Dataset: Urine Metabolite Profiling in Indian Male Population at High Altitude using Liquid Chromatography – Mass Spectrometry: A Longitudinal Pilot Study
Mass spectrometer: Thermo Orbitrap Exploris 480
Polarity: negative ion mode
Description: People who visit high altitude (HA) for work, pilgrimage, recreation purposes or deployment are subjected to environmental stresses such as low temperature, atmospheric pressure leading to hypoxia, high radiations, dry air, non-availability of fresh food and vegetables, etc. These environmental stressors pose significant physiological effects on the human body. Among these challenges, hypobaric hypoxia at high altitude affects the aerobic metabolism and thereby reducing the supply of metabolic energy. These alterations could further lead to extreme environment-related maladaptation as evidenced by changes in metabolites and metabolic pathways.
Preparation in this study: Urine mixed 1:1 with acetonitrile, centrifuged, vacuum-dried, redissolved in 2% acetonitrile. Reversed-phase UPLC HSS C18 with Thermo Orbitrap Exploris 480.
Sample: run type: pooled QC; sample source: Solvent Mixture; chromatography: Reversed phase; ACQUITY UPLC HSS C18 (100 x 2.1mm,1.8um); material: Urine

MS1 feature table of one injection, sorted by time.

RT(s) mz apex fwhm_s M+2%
200 152.0348 4.6e6 10 -
201 218.9960 1.5e7 6 4
201 205.0709 5.3e6 7 -
201 264.0900 3.9e6 10 -
202 158.0816 1.9e7 7 -
202 229.1185 6.7e6 7 -
202 208.0640 4.1e6 5 -
202 287.0761 2.7e6 7 -
202 210.0256 2.4e6 5 -
203 220.0640 1.2e7 6 6
203 263.0220 8.4e6 11 -
203 212.0014 7.1e6 5 -
203 507.0729 2.5e6 6 -
204 233.0112 1.9e7 4 -
204 203.0012 1.9e7 6 -
204 151.0605 3.5e6 9 -
204 583.1328 2.3e6 8 -
205 280.0122 4.1e6 12 -
205 498.9869 2.9e6 19 -
206 248.9699 3.8e6 13 -
206 709.0770 3.5e6 9 -
206 814.1521 2.4e6 5 -
207 483.0129 1.7e7 18 12
207 220.9751 3.4e6 10 -
207 169.0136 3.1e6 16 -
207 162.8384 2.8e6 18 -
207 160.8414 2.8e6 21 -
208 226.3901 3.5e6 13 -
208 957.1226 2.8e6 10 -
209 131.0346 1.4e7 9 -
209 758.1372 1.3e7 7 -
209 230.0040 1.2e7 9 -
209 527.1180 8.7e6 7 -
209 574.0897 7.6e6 15 -
209 296.0989 5.3e6 7 -
209 230.0012 4.5e6 16 -
209 226.3882 3.1e6 18 -
209 737.1082 2.7e6 14 -
210 232.0155 1.5e7 17 11
210 506.0887 1.3e7 15 8
